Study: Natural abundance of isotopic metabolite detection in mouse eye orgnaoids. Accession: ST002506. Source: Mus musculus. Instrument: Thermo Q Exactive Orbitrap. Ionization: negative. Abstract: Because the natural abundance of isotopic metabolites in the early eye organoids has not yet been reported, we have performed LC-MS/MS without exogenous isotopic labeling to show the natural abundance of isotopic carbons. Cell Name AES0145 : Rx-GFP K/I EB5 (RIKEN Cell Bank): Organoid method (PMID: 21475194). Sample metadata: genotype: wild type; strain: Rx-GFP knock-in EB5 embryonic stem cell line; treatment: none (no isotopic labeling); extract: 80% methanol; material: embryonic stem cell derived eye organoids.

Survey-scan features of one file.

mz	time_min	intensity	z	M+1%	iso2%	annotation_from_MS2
78.9191	5.59	3.9e6	-	-	-
88.0409	5.59	1.9e6	-	-	-
165.0782	5.73	5.1e6	-	-	-
65.0144	5.73	1.3e6	1	4	-
87.0093	5.76	2.4e6	-	-	-
92.0350	5.79	5.9e6	-	-	-
204.0431	5.79	2.1e6	-	-	-	C8H11ClNO3-
89.0249	5.81	4.7e7	1	0	-
80.9171	5.90	1.4e6	-	-	-
92.0351	5.99	2.4e6	-	-	-
130.8892	5.99	1.7e6	-	-	-
89.0249	6.13	4.5e7	1	4	-
87.0092	6.16	1.3e6	-	-	-
88.0409	6.19	3.7e6	1	6	2
88.0409	6.25	3.6e6	1	6	2
105.0381	6.25	1.9e6	-	-	-
60.0170	6.25	1.3e6	-	-	-
134.0472	6.25	1.2e6	1	5	-	C5H4N5-
94.9258	6.25	1.2e6	-	-	-
92.0350	6.30	7.2e6	-	-	-
87.0092	6.30	1.7e6	-	-	-
90.0282	6.44	2.6e6	-	-	-
70.9461	6.44	1.7e6	-	-	-
72.9432	6.44	1.2e6	-	-	-
92.0350	6.47	8.8e6	-	-	-
88.0409	6.47	3.2e6	1	10	-
87.0093	6.55	1.6e6	-	-	-
72.9432	6.72	1.5e6	-	-	-
142.9728	6.75	1.3e6	-	-	-
89.0248	6.86	1.2e8	-	-	-
72.9432	7.00	1.7e6	-	-	-
89.0248	7.03	1.6e8	-	-	-
195.9760	7.03	1.6e6	-	-	-
70.9461	7.08	2.7e6	-	-	-
72.9432	7.08	2.0e6	-	-	-
140.9758	7.08	2.0e6	-	-	-
142.9728	7.08	1.8e6	-	-	-
87.9732	7.08	1.4e6	-	-	-
193.9790	7.08	1.1e6	-	-	-
130.8892	7.14	2.6e6	1	11	37
